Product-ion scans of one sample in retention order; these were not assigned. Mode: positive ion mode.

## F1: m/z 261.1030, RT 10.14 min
137.848|0.54
175.147|0.39
223.119|0.51
236.960|0.41
243.223|0.46
245.226|1.00
259.116|0.49
259.146|0.42
259.226|0.43
259.287|0.47

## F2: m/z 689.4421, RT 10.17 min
153.054|0.65
168.930|0.77
385.190|0.88
385.244|0.68
396.925|0.73
404.931|0.70
559.328|0.83
686.507|0.67
686.581|0.70
687.385|1.00

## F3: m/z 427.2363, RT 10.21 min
146.122|0.15
158.964|0.16
188.990|0.10
226.952|1.00
233.155|0.17
245.060|0.11
267.233|0.11
362.928|0.18
424.491|0.16
425.147|0.10

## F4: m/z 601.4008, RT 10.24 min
157.934|0.73
158.961|0.91
226.954|0.71
351.770|0.89
361.076|0.67
557.360|1.00
558.544|0.68
559.541|0.70
598.401|0.95
599.290|0.66

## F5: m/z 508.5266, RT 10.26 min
198.129|0.79
213.117|0.81
232.939|0.89
299.199|1.00
306.897|0.77
317.129|0.90
371.166|0.97
433.756|0.92
437.240|0.82
506.571|0.79

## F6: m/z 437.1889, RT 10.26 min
123.044|0.55
151.026|0.44
282.308|0.52
377.234|0.49
388.857|0.47
417.256|0.43
420.825|0.42
434.295|1.00
435.221|0.82
437.195|0.68

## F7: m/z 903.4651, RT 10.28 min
226.953|0.46
503.244|0.46
538.253|0.75
565.243|0.86
566.246|0.47
566.900|0.30
608.256|0.48
625.263|1.00
626.270|0.63
885.552|0.35

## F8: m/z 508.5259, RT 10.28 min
158.963|0.90
371.172|1.00
374.873|0.96
423.135|0.90
433.320|0.94
437.248|0.94
443.311|0.90
443.931|0.88
489.439|0.92
505.334|0.88

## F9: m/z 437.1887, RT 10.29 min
172.813|0.69
175.147|0.77
233.116|0.83
239.248|0.73
299.192|0.81
391.314|0.67
434.287|0.92
434.472|0.75
435.218|0.69
435.295|1.00

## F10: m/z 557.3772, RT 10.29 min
199.145|0.66
243.121|0.55
271.109|0.52
336.926|0.58
362.929|0.78
507.294|0.52
515.277|0.65
531.549|0.61
555.322|1.00
555.388|0.88

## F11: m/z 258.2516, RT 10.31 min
101.002|0.60
139.116|0.66
143.087|0.60
161.140|0.62
187.112|0.57
207.037|0.55
234.765|0.52
239.152|0.60
245.092|0.56
256.304|1.00

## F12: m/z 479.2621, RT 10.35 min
391.226|1.00
392.228|0.21
393.236|0.10
417.280|0.10
418.279|0.09
432.300|0.94
433.304|0.60
441.297|0.10
448.297|0.08
449.300|0.10

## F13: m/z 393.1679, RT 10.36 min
149.023|0.75
167.033|0.38
172.123|0.47
184.990|0.41
191.028|0.49
226.961|1.00
338.183|0.37
366.284|0.42
391.250|0.39
391.303|0.39

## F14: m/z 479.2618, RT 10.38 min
391.225|1.00
392.229|0.19
413.273|0.16
417.272|0.14
432.302|0.82
433.305|0.45
439.288|0.13
441.303|0.21
459.277|0.13
477.319|0.16

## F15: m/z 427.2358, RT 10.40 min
158.963|0.10
217.172|0.07
226.953|0.63
233.157|0.10
313.216|0.12
369.277|0.20
424.487|0.33
425.267|0.08
425.350|1.00
425.492|0.15

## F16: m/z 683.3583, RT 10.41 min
158.964|0.33
167.087|0.36
243.055|0.32
271.080|0.32
391.180|0.33
461.042|0.33
566.906|0.33
617.332|0.35
681.413|1.00
681.544|0.35

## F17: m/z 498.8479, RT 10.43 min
158.968|0.14
162.950|0.12
226.952|1.00
303.063|0.11
320.865|0.10
362.926|0.26
395.174|0.11
455.330|0.10
496.571|0.16
497.276|0.12

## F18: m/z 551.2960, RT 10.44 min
113.060|0.19
208.204|0.17
283.279|0.21
299.350|0.22
387.916|0.23
481.264|0.26
492.559|0.18
504.388|0.19
509.317|1.00
549.624|0.18

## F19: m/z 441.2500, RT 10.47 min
148.070|0.57
226.953|0.52
313.183|1.00
369.238|0.58
370.241|0.49
425.301|0.87
426.298|0.61
438.241|0.68
439.240|0.47
439.280|0.46

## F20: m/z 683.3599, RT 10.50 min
122.101|0.25
226.949|0.32
247.171|0.25
313.131|0.23
403.254|0.27
447.906|0.21
496.268|0.22
545.147|0.24
613.342|0.25
681.411|1.00

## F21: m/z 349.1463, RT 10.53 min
112.117|0.49
119.089|0.48
203.104|0.53
282.864|0.61
283.189|0.53
289.144|0.57
293.178|0.49
347.102|0.49
347.168|1.00
347.254|0.77

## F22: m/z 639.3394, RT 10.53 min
158.964|0.59
202.079|0.72
207.143|0.79
226.956|1.00
283.257|0.84
307.183|0.60
367.159|0.65
571.332|0.59
605.890|0.63
620.635|0.59

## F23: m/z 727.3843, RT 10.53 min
226.950|0.65
300.240|0.41
313.267|0.54
365.253|0.46
371.164|0.47
437.302|0.58
457.332|0.46
685.434|0.71
686.441|1.00
725.432|0.77

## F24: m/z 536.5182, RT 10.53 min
129.987|0.94
257.266|0.65
265.968|1.00
291.168|0.56
298.928|0.55
340.368|0.66
355.802|0.53
419.765|0.58
467.289|0.80
505.189|0.84

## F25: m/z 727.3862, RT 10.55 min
111.124|0.51
158.963|1.00
252.876|0.73
291.161|0.57
318.255|0.59
320.864|0.61
443.303|0.55
660.324|0.58
724.143|0.68
725.509|0.56

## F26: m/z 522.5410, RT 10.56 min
184.889|1.00
252.873|0.62
255.289|0.46
303.154|0.56
320.860|0.49
441.296|0.53
442.311|0.71
485.805|0.45
519.336|0.42
520.589|0.72

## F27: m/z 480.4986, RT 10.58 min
127.146|0.05
250.155|0.04
316.156|0.04
333.195|0.04
376.211|0.05
441.297|1.00
442.301|0.27
443.303|0.06
459.347|0.05
462.350|0.04

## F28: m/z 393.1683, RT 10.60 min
149.034|1.00
167.030|0.79
226.955|0.98
298.349|0.94
331.203|0.94
351.005|0.85
378.196|0.94
379.313|0.92
390.271|0.94
391.201|0.98

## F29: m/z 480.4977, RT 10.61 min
158.964|0.07
190.066|0.07
413.276|0.08
435.883|0.07
441.297|1.00
442.300|0.58
446.286|0.11
477.237|0.07
478.266|0.06
478.317|0.15

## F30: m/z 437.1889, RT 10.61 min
127.157|0.47
133.026|0.50
150.125|0.40
184.886|0.37
209.907|0.37
315.150|0.63
341.856|0.39
401.337|0.36
434.298|1.00
435.393|0.39

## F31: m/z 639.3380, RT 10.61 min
200.092|0.50
226.949|1.00
232.981|0.48
283.264|0.77
313.303|0.49
362.920|0.68
391.207|0.51
504.343|0.54
566.891|0.54
637.343|0.60

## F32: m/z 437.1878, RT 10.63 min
285.228|0.69
315.159|1.00
320.874|0.97
370.114|0.69
393.348|0.76
434.284|0.81
434.325|0.78
435.181|0.73
435.237|1.00
435.286|0.86

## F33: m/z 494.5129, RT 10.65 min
158.965|0.30
226.954|1.00
270.316|0.21
294.940|0.14
362.922|0.20
365.281|0.42
454.219|0.15
456.224|0.15
491.534|0.16
492.545|0.20

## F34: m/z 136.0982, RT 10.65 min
47.075|0.06
106.067|0.25
108.084|0.12
119.072|0.09
120.080|0.12
121.088|1.00
122.093|0.13

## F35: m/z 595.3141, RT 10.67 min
158.961|0.80
184.891|0.90
319.299|0.70
523.283|0.71
524.324|0.67
525.820|0.96
526.293|1.00
529.137|0.65
538.305|0.62
578.978|0.66

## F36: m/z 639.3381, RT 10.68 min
158.965|0.73
226.955|1.00
243.192|0.48
283.262|0.75
441.302|0.44
521.294|0.42
538.310|0.63
569.319|0.57
621.399|0.42
637.359|0.52

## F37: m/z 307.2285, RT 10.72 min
206.968|0.02
220.936|0.02
236.164|0.02
238.002|0.02
238.904|0.03
240.903|0.02
247.133|0.02
274.145|0.02
304.888|0.02
305.159|1.00

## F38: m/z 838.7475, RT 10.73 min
226.951|1.00
227.954|0.14
362.929|0.18
430.915|0.20
498.901|0.25
566.891|0.32
634.882|0.15
702.860|0.34
769.477|0.12
834.494|0.12

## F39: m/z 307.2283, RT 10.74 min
129.957|0.02
178.082|0.02
219.138|0.02
237.118|0.02
244.988|0.02
265.180|0.02
281.826|0.02
305.159|1.00
305.243|0.03
305.309|0.03

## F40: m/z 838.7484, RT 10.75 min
158.963|0.27
226.951|1.00
227.949|0.18
270.990|0.14
362.932|0.27
430.914|0.39
566.893|0.51
702.868|0.23
771.474|0.15
834.648|0.15

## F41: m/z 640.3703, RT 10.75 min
106.953|0.50
147.008|0.55
165.135|0.50
226.951|1.00
273.173|0.43
283.260|0.50
367.186|0.45
401.827|0.47
447.888|0.45
569.321|0.66

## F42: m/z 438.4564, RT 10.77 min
158.968|0.56
189.020|0.42
214.254|0.46
215.889|0.34
300.955|0.43
301.177|0.57
306.897|0.35
315.154|0.65
371.163|1.00
435.296|0.82

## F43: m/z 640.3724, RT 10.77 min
46.997|0.78
126.051|0.97
158.966|1.00
261.136|0.79
272.195|0.97
298.982|0.83
313.194|0.83
472.924|0.87
487.305|0.81
637.533|0.95

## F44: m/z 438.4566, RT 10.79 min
214.254|1.00
242.283|0.88
270.317|0.60
315.155|0.41
371.176|0.60
436.005|0.41
436.230|0.40

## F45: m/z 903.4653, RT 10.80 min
226.954|0.76
441.296|0.46
537.250|0.46
538.261|1.00
565.240|0.90
607.252|0.52
625.266|0.97
626.266|0.66
634.880|0.41
770.851|0.43

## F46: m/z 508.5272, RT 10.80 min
156.092|0.17
226.956|0.20
256.302|0.17
301.974|0.18
437.233|0.28
438.245|0.19
441.296|1.00
442.306|0.58
502.510|0.21
505.843|0.18

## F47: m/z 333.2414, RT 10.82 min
129.986|0.72
197.976|0.76
212.238|0.52
219.115|0.54
226.946|0.43
250.921|0.47
265.966|0.61
331.104|0.64
331.131|1.00
331.195|0.83

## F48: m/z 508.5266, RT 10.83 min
129.988|0.41
180.005|0.44
256.263|1.00
440.161|0.55
440.938|0.59
441.301|0.53
442.299|0.52
465.346|0.39
467.340|0.43
505.308|0.43

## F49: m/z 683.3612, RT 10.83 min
158.961|1.00
226.954|0.99
296.304|0.72
378.953|1.00
405.198|0.64
433.315|0.67
599.503|0.67
612.111|0.75
646.860|0.94
680.610|0.64

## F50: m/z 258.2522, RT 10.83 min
122.070|0.48
133.084|0.53
156.092|0.47
158.020|0.60
173.083|0.53
239.148|0.68
240.215|0.44
242.073|0.48
256.301|1.00

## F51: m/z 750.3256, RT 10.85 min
158.965|0.07
226.953|0.09
441.293|0.08
447.909|0.10
709.377|1.00
710.382|0.40
711.377|0.47
712.382|0.14
746.841|0.09
747.495|0.07

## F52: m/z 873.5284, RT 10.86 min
226.953|0.17
228.953|0.17
333.948|0.21
362.929|0.18
438.507|0.31
439.505|0.34
441.295|0.66
442.302|0.17
455.312|1.00
456.320|0.22

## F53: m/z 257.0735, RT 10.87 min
118.970|0.71
159.095|0.84
190.972|1.00
232.138|0.71
241.157|0.67
255.150|0.69

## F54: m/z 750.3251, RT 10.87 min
158.962|0.10
226.951|0.12
693.347|0.11
709.378|1.00
710.387|0.51
711.381|0.54
712.381|0.32
746.842|0.06
747.572|0.06
747.846|0.06

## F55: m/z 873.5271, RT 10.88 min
226.950|0.70
362.930|0.20
438.506|0.35
439.500|0.18
441.297|0.88
442.304|0.37
455.313|1.00
456.322|0.49
566.885|0.13
873.539|0.13

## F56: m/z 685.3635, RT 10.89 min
133.031|0.11
135.114|0.10
169.089|0.12
186.090|0.12
200.960|0.13
318.229|0.13
351.893|0.12
402.234|0.12
614.421|0.11
683.432|1.00

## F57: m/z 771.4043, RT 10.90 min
158.965|0.26
226.950|1.00
362.932|0.20
377.228|0.21
430.913|0.46
455.314|0.18
491.258|0.18
498.899|0.37
566.893|0.55
769.454|0.23

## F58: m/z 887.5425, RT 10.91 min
147.121|0.12
158.962|0.11
226.951|0.25
256.063|0.11
362.929|0.20
455.315|1.00
455.400|0.17
456.316|0.31
467.326|0.11
683.420|0.13

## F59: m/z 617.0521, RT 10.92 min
107.072|0.64
132.098|0.66
140.039|0.69
252.871|0.64
321.981|0.66
576.373|0.89
613.345|0.92
614.346|1.00
614.567|0.80
615.336|0.90

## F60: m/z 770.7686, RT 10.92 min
226.951|1.00
362.929|0.17
430.915|0.35
499.896|0.16
566.891|0.14
567.894|0.16
592.602|0.15
634.874|0.19
767.118|0.17
767.427|0.16

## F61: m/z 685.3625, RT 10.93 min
158.965|0.11
226.951|0.23
243.943|0.10
425.766|0.10
613.354|0.14
617.119|0.15
661.452|0.10
681.420|0.09
683.430|1.00
683.627|0.15

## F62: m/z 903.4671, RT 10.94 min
226.952|0.47
503.243|0.45
537.249|0.61
538.257|0.96
565.244|0.74
566.246|0.38
607.252|0.39
625.265|1.00
626.267|0.37
627.268|0.24

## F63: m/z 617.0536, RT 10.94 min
133.089|0.45
223.077|0.44
226.957|0.49
265.966|0.43
462.282|0.42
530.503|0.41
557.431|0.44
613.022|0.41
614.349|1.00
615.507|0.62

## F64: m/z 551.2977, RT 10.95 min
106.068|0.58
122.098|0.80
287.154|0.49
299.240|0.49
413.889|0.50
417.736|0.53
456.017|0.57
465.517|0.74
481.262|1.00
549.345|0.71

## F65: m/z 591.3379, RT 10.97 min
151.073|0.19
391.225|1.00
392.230|0.29
417.274|0.19
432.299|0.38
433.298|0.28
448.300|0.24
455.313|0.21
478.300|0.16
525.287|0.21

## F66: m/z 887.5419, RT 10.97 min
158.964|0.14
193.133|0.07
226.954|0.17
265.969|0.10
362.924|0.13
401.266|0.07
455.313|1.00
456.323|0.31
494.566|0.17
495.563|0.15

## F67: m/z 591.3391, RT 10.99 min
391.225|1.00
392.230|0.25
432.300|0.23
433.302|0.17
448.296|0.39
449.300|0.21
455.314|0.15
476.288|0.15
533.359|0.16
589.392|0.11

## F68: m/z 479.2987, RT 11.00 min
123.121|0.15
149.029|0.14
175.959|0.15
266.099|0.14
268.305|0.13
350.745|0.15
433.320|0.14
441.298|1.00
476.517|0.13
477.311|0.29

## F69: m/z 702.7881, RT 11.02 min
133.087|0.11
158.964|0.32
175.042|0.12
226.953|1.00
362.928|0.22
430.914|0.55
498.905|0.48
634.873|0.12
699.520|0.24
700.528|0.15

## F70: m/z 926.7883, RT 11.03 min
162.997|0.13
226.950|0.40
265.959|0.25
447.911|0.15
469.973|0.12
494.566|1.00
495.570|0.57
521.263|0.14
565.251|0.19
787.833|0.11

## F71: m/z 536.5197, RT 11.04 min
122.096|0.54
163.017|0.55
283.285|1.00
285.300|0.82
332.171|0.69
470.284|0.59
533.588|0.74
534.411|0.73
534.566|0.98
534.610|0.83

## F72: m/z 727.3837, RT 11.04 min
158.966|0.51
161.021|0.50
226.954|0.63
362.936|0.48
369.299|0.50
498.750|0.43
685.438|1.00
686.442|0.82
724.563|0.60
725.449|0.99

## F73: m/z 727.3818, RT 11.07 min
163.114|0.69
362.925|0.77
405.859|0.68
657.364|0.88
685.434|0.74
686.427|1.00
697.500|0.60
708.602|0.74
724.516|0.62
725.584|0.63

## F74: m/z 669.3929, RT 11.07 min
158.964|0.42
226.952|0.73
283.264|0.64
311.293|0.68
312.296|0.56
362.929|0.33
430.918|0.40
498.896|0.31
666.626|0.32
667.400|1.00

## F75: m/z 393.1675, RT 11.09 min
129.987|0.61
149.022|0.59
151.031|0.67
165.168|0.58
219.860|0.55
226.954|1.00
249.086|0.58
281.258|0.55
391.234|0.56
391.280|0.83

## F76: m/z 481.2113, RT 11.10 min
149.025|0.09
294.952|0.08
311.196|0.10
373.217|0.09
401.329|0.10
413.271|0.12
441.297|1.00
442.299|0.19
478.277|0.12
479.333|0.11

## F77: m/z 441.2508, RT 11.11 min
226.954|0.02
315.153|0.06
371.161|0.07
399.243|0.02
438.240|0.06
438.503|1.00
439.232|0.05
439.289|0.03
439.324|0.02
439.507|0.69

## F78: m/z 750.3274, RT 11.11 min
653.322|0.03
654.326|0.02
693.346|0.03
695.347|0.04
709.380|1.00
710.386|0.40
711.379|0.50
712.384|0.20
713.387|0.03
746.848|0.06

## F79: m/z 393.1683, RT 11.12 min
120.984|0.33
134.096|1.00
158.954|0.26
190.970|0.28
243.847|0.29
269.074|0.33
279.163|0.28
323.263|0.30
326.220|0.30
391.246|0.37

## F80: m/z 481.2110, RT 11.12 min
84.018|0.10
163.152|0.10
170.103|0.12
268.106|0.10
349.195|0.10
439.151|0.09
441.297|1.00
442.300|0.22
442.340|0.15
478.302|0.09

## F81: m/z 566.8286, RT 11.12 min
158.965|0.23
226.954|1.00
249.108|0.13
283.322|0.15
292.963|0.14
294.935|0.13
362.927|0.57
430.910|0.27
520.573|0.16
564.600|0.13

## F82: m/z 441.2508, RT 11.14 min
158.964|0.05
286.311|0.06
293.174|0.06
371.163|0.06
380.205|0.07
397.348|0.06
438.241|0.12
438.504|1.00
439.233|0.08
439.506|0.79

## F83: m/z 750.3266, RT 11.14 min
226.952|0.04
693.352|0.05
695.333|0.04
709.381|1.00
710.383|0.43
711.381|0.59
712.381|0.21
713.382|0.06
746.846|0.05
747.847|0.06

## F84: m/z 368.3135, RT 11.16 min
231.090|0.07
282.316|1.00
283.320|0.07
308.332|0.25
309.340|0.14
324.324|0.06
326.341|0.24
327.344|0.08
329.242|0.07
365.161|0.08

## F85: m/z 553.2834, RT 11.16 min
282.308|0.08
441.217|0.09
442.220|0.08
497.278|1.00
498.280|0.35
508.543|0.12
509.545|0.08
550.626|0.32
551.353|0.50
551.630|0.29

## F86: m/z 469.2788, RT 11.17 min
116.055|0.33
129.987|0.38
200.948|0.39
226.952|0.36
239.097|0.35
265.965|1.00
431.329|0.32
466.316|0.52
466.528|0.54
467.532|0.38

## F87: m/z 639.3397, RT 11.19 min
213.112|0.40
226.950|0.39
226.979|0.50
283.263|1.00
430.926|0.48
501.407|0.40
569.303|0.65
570.304|0.38
604.841|0.40
637.463|0.43

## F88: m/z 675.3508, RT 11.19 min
158.964|0.40
226.948|1.00
362.923|0.52
401.938|0.61
413.934|0.45
430.910|0.48
469.923|0.51
474.943|0.74
671.398|0.55
672.389|0.48

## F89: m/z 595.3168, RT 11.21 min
156.986|0.29
159.112|0.32
187.074|0.32
226.953|1.00
282.313|0.28
406.188|0.29
430.908|0.29
430.974|0.28
525.299|0.42
592.393|0.29

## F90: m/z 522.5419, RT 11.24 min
122.098|0.56
217.102|0.64
270.314|0.86
312.326|0.71
340.359|1.00
455.313|0.62
485.799|0.65
519.332|0.77
520.325|0.81
520.576|0.98

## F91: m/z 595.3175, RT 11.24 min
232.129|0.59
243.119|0.40
297.182|0.45
325.056|0.42
362.928|0.86
459.018|0.44
459.910|0.41
510.872|0.43
525.283|1.00
526.296|0.59

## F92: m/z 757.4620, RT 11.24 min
158.967|0.28
200.949|0.28
226.948|0.40
712.387|1.00
713.399|0.45
714.384|0.61
737.171|0.37
753.610|0.28
755.456|0.58
757.464|0.66

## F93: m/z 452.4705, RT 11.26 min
85.909|0.72
149.027|0.72
196.108|0.95
199.096|0.61
314.971|0.72
316.173|0.81
413.256|0.75
423.908|1.00
447.219|0.78
450.259|0.67

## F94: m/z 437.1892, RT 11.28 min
112.954|0.48
149.023|0.46
184.900|0.54
320.874|0.45
321.147|0.48
321.864|0.45
370.175|0.45
434.288|1.00
435.211|0.57
435.303|0.97

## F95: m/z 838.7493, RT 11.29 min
211.097|0.13
226.951|1.00
362.924|0.38
430.910|0.15
457.165|0.11
498.906|0.26
566.888|0.38
634.880|0.12
702.865|0.19
771.463|0.13

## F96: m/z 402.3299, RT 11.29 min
132.086|0.35
150.094|1.00
207.120|0.33
265.960|0.44
266.973|0.65
283.264|0.36
287.123|0.33
300.971|0.35
337.137|0.40
400.278|0.55

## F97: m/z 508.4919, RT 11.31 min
171.007|0.33
226.955|0.34
256.264|1.00
257.259|0.59
268.295|0.30
284.297|0.56
441.300|0.61
469.333|0.70
470.329|0.80
506.543|0.40

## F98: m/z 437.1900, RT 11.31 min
173.083|0.55
180.176|0.55
184.894|0.77
186.212|0.51
286.345|0.58
291.140|0.66
320.880|1.00
369.781|0.58
397.448|0.66
435.280|0.52

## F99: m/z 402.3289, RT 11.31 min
129.989|0.56
133.089|0.44
138.066|0.26
149.045|0.25
150.093|1.00
175.018|0.29
265.963|0.42
273.131|0.23
283.272|0.32
399.300|0.50

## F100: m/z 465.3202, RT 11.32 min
98.038|0.26
226.952|0.36
243.943|0.15
335.294|0.16
365.273|0.15
381.276|0.26
447.359|0.18
462.508|0.42
463.297|1.00
463.776|0.73

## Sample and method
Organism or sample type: Cyanobacteria
Instrument: maXis
Preparation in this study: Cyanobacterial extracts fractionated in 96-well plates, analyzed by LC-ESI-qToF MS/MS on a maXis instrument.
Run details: method: LC-ESI-qToF MS/MS, maXis
Project: Cyanobacteria
